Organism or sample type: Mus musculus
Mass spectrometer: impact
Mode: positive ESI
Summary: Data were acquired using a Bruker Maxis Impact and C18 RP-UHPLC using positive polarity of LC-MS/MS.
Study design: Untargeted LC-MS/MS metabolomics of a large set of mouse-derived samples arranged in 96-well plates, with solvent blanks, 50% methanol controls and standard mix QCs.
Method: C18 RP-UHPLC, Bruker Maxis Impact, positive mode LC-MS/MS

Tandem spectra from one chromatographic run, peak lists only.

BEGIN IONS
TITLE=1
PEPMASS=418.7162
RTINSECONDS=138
129.101 9
136.075 100
137.078 12
159.112 14
175.119 16
178.085 9
223.107 14
259.138 8
356.191 13
373.220 16
END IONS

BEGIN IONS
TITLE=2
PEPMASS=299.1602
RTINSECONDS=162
70.065 4
103.054 20
112.086 8
120.080 100
121.083 9
157.107 6
228.100 4
287.150 15
END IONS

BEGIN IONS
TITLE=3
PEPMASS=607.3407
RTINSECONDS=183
86.095 57
129.101 43
136.074 100
181.095 34
189.086 36
199.179 50
200.101 35
201.086 38
227.174 51
292.127 48
END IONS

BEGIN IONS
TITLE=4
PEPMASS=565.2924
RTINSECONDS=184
86.096 7
159.112 100
160.113 9
187.106 21
201.123 7
247.128 7
301.149 7
338.179 9
415.223 10
455.219 8
END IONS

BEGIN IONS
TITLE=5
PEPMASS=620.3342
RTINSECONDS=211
86.094 14
129.100 13
393.964 15
413.976 15
415.969 13
455.985 15
475.989 21
477.985 42
540.001 100
558.009 41
END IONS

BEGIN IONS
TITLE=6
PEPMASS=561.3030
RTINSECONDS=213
86.095 10
131.116 11
136.074 5
146.058 15
159.089 18
188.068 100
189.071 12
205.094 26
242.147 20
497.315 6
END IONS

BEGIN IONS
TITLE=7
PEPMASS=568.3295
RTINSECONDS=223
70.064 14
120.079 10
136.073 8
155.079 16
169.131 100
170.134 14
197.126 48
217.134 6
310.209 7
568.330 13
END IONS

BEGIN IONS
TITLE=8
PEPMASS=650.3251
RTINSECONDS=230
159.090 100
170.058 20
204.111 18
276.132 21
277.116 21
294.143 17
298.116 19
315.142 37
446.168 16
480.221 14
END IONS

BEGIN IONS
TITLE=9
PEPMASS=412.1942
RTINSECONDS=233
103.052 8
120.079 100
121.082 9
132.079 8
157.058 11
159.089 25
175.118 9
326.158 6
344.167 10
361.194 15
END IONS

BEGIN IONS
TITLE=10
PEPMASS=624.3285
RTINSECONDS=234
116.069 4
540.000 11
622.023 100
END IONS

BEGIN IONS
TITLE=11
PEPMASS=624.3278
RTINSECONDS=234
116.069 6
217.080 6
477.984 5
540.000 12
558.011 5
622.021 100
END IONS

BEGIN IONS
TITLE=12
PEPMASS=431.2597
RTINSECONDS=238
130.064 22
132.078 19
144.078 20
159.089 100
170.057 36
187.084 44
200.140 21
227.151 22
255.146 30
272.172 63
END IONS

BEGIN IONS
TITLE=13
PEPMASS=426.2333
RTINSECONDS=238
120.079 100
121.082 9
129.101 8
132.078 7
143.114 6
153.016 6
159.093 12
187.083 8
227.150 10
293.025 12
END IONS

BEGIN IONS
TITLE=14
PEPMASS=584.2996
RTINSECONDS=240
86.094 22
120.079 100
166.084 19
171.111 16
177.102 12
205.092 16
221.124 21
249.119 31
267.129 37
318.177 18
END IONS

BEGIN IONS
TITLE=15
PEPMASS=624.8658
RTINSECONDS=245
169.130 26
197.125 15
229.151 12
477.980 4
539.996 11
622.017 100
623.019 16
624.864 5
END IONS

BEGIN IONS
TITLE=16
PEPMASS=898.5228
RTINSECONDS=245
199.141 6
342.176 7
455.257 6
504.268 5
601.323 100
602.326 36
603.331 8
700.392 9
898.524 17
END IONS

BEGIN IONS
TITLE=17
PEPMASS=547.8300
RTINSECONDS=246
86.094 36
183.147 23
231.166 19
240.154 27
313.686 54
327.684 27
362.212 32
362.715 19
376.210 100
376.711 46
END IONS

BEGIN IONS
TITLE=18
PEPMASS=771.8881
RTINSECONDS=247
136.072 21
147.073 36
249.156 31
256.141 29
262.098 44
284.136 28
399.160 41
545.226 100
546.230 23
659.267 26
END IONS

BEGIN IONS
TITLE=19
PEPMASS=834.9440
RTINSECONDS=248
136.072 58
169.130 22
181.094 28
197.124 24
229.152 68
275.097 21
292.123 100
421.166 55
624.866 24
834.946 48
END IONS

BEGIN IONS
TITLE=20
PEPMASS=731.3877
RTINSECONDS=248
110.069 12
116.067 19
183.145 10
187.141 100
188.145 15
211.140 11
215.135 42
251.149 8
365.189 9
607.311 10
END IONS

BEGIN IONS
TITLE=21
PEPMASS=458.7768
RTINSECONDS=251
70.064 24
110.069 63
229.150 90
233.134 24
251.142 24
304.077 79
322.087 100
336.103 90
347.176 38
365.188 96
END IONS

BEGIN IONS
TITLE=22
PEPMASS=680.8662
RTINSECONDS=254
70.064 5
110.069 7
171.073 6
189.083 8
217.077 17
229.151 100
230.154 15
251.146 6
316.145 5
365.185 5
END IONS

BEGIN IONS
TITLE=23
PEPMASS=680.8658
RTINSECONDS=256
110.069 11
159.087 7
171.072 8
189.083 13
217.080 21
229.151 100
230.155 19
251.145 11
365.186 5
559.221 7
END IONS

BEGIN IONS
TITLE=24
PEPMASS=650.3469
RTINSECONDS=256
70.063 14
129.100 14
136.074 33
183.147 17
188.067 15
205.095 19
249.155 19
302.145 100
303.149 20
351.195 14
END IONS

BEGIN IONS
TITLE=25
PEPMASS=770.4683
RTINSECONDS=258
197.125 5
199.140 9
245.124 6
374.195 5
376.216 14
473.268 100
474.270 30
475.274 6
572.334 5
770.472 6
END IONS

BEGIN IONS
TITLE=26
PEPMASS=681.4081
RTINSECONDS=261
70.064 14
169.130 100
170.133 10
183.146 21
197.125 58
211.140 13
310.207 11
342.233 15
615.862 10
681.407 29
END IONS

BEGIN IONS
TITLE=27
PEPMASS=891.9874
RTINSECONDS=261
136.072 55
169.131 24
181.095 41
197.125 20
211.142 23
292.125 100
342.235 43
421.168 71
681.408 28
891.986 67
END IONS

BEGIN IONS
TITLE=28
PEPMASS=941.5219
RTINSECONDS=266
136.073 51
181.094 33
292.124 94
421.165 72
441.301 29
730.367 23
730.941 25
825.940 20
826.442 19
941.522 100
END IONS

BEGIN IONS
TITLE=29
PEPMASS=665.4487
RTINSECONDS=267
183.146 60
211.141 90
212.143 13
245.182 13
324.224 18
342.233 100
343.236 19
421.274 12
455.316 10
665.450 52
END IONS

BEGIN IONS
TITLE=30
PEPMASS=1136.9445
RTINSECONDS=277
147.074 15
260.156 12
455.256 14
473.270 7
504.273 7
601.325 100
602.325 31
638.340 10
700.389 8
1032.591 10
END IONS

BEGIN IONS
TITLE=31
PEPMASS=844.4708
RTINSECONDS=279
183.146 39
187.140 100
211.140 43
215.135 46
245.181 12
342.234 100
343.240 19
431.205 12
552.367 13
844.467 15
END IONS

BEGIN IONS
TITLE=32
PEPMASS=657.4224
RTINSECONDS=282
86.094 9
159.089 100
160.092 12
199.177 17
227.171 24
272.172 42
300.164 24
413.248 29
414.248 12
431.256 9
END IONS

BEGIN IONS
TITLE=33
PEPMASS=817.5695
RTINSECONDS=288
159.114 4
337.248 11
355.258 100
356.261 28
373.268 57
374.272 16
END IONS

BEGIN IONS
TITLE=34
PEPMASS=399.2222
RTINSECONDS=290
107.047 29
108.078 19
126.088 7
150.088 16
168.099 100
214.119 20
274.140 57
275.143 9
275.170 11
293.181 7
END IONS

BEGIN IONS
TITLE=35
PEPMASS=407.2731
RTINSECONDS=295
145.098 32
171.114 22
199.145 27
213.161 40
243.134 76
307.237 73
335.232 30
353.242 100
354.245 24
371.254 57
END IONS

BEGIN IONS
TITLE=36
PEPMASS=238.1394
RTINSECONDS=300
119.085 7
135.104 5
136.110 27
137.110 5
148.072 15
178.120 100
179.124 13
238.139 9
END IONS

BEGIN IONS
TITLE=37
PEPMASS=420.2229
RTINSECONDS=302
130.063 19
166.083 28
167.089 4
180.098 9
295.140 100
296.142 19
297.146 6
END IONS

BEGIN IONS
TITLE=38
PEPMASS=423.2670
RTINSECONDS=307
130.062 100
131.066 13
147.115 6
150.087 6
168.098 42
169.101 6
180.098 27
293.179 9
341.245 9
405.258 7
END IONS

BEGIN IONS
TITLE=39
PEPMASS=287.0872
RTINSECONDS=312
119.046 13
147.042 49
167.031 100
168.033 7
287.088 16
END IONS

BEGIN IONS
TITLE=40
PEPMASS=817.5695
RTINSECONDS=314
355.258 100
356.261 27
373.268 54
374.272 15
END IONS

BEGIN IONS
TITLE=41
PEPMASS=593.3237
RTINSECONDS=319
124.073 5
180.099 100
181.101 13
303.166 69
304.168 19
343.160 16
344.167 12
345.169 4
468.244 14
469.248 5
END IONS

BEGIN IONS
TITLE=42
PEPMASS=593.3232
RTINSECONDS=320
124.072 5
180.099 100
181.102 10
303.166 48
304.168 10
343.159 7
344.167 6
468.242 7
470.260 6
END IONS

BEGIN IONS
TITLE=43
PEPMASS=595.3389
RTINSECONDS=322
180.099 100
181.102 11
303.165 34
304.169 6
470.258 7
END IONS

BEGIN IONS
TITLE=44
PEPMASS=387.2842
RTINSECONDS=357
145.098 30
159.114 20
185.129 19
199.145 26
213.160 27
227.140 21
227.176 20
239.176 18
369.274 100
370.277 20
END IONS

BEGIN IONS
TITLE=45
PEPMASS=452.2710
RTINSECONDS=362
107.086 4
135.113 6
155.007 4
280.259 17
311.253 100
312.257 18
END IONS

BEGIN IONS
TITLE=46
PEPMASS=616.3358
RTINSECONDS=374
207.003 21
282.274 38
283.281 14
286.064 100
286.987 13
313.269 13
393.966 14
437.198 14
477.985 26
539.994 34
END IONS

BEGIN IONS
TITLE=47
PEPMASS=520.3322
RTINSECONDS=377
86.094 4
104.105 21
124.998 6
184.070 100
185.074 7
520.332 22
END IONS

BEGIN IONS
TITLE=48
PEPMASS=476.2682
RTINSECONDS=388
149.093 35
194.999 12
237.147 11
313.270 67
415.214 10
433.228 100
434.229 25
449.194 12
467.211 11
476.267 9
END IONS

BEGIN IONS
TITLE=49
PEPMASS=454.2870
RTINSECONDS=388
282.274 16
283.278 5
313.269 100
314.272 22
END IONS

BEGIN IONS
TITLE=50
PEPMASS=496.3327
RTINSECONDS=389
104.105 19
124.998 7
184.071 100
185.074 7
313.269 5
478.325 5
496.334 21
END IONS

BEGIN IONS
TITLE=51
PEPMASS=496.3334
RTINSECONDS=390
86.095 5
104.105 21
124.997 8
184.071 100
185.074 6
313.271 5
496.334 15
END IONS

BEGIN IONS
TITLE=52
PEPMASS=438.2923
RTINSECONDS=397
155.009 7
266.281 100
267.284 26
284.291 23
285.293 5
364.258 7
420.283 4
438.291 9
END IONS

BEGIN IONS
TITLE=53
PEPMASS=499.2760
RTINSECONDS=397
195.003 16
228.978 10
308.940 11
339.284 37
459.242 100
460.247 18
475.207 81
476.208 19
493.218 9
497.320 42
END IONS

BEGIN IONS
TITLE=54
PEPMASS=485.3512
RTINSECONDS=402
313.273 8
419.171 4
485.353 100
END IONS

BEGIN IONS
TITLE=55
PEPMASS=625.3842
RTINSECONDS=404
539.999 13
558.009 4
622.020 100
623.022 26
625.384 90
END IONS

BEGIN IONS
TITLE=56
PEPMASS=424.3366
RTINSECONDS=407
85.026 56
95.083 5
107.084 4
144.100 12
149.095 9
165.089 4
319.186 4
337.201 13
355.215 16
424.337 100
END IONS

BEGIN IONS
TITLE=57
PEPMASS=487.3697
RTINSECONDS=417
371.287 3
413.223 3
429.292 6
431.235 3
451.267 4
462.288 3
477.216 3
485.312 5
485.349 12
487.370 100
END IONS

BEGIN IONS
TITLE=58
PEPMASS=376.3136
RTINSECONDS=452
81.068 12
112.027 14
131.000 33
149.009 41
167.021 17
223.046 13
319.194 26
337.201 100
338.206 20
355.211 14
END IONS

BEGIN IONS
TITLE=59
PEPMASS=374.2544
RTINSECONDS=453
95.084 14
112.026 14
130.999 29
149.010 47
167.020 26
263.233 14
319.191 17
337.201 100
338.205 19
355.211 13
END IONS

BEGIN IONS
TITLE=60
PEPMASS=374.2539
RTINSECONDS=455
112.026 15
121.032 14
130.998 43
149.010 36
167.022 19
223.048 8
319.193 17
337.202 100
338.204 20
355.209 12
END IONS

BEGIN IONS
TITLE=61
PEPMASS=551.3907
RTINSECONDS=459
131.000 19
149.010 22
197.118 31
206.122 33
243.141 19
319.191 17
337.202 85
338.207 16
374.254 100
374.756 54
END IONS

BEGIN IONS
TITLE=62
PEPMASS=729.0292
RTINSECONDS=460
197.118 4
206.123 4
243.140 4
337.201 5
374.254 43
374.756 20
375.257 6
377.262 100
378.266 16
END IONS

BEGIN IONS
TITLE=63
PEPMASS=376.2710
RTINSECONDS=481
112.027 50
121.032 16
130.999 24
149.011 32
167.021 19
223.046 27
321.208 18
339.217 100
340.222 20
357.228 35
END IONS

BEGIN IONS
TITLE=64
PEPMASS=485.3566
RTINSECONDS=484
321.270 12
483.345 3
485.355 100
END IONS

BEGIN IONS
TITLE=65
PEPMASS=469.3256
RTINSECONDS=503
187.035 100
188.038 13
205.045 5
469.324 18
END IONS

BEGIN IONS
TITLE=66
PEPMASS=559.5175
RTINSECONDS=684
90.976 5
559.518 100
END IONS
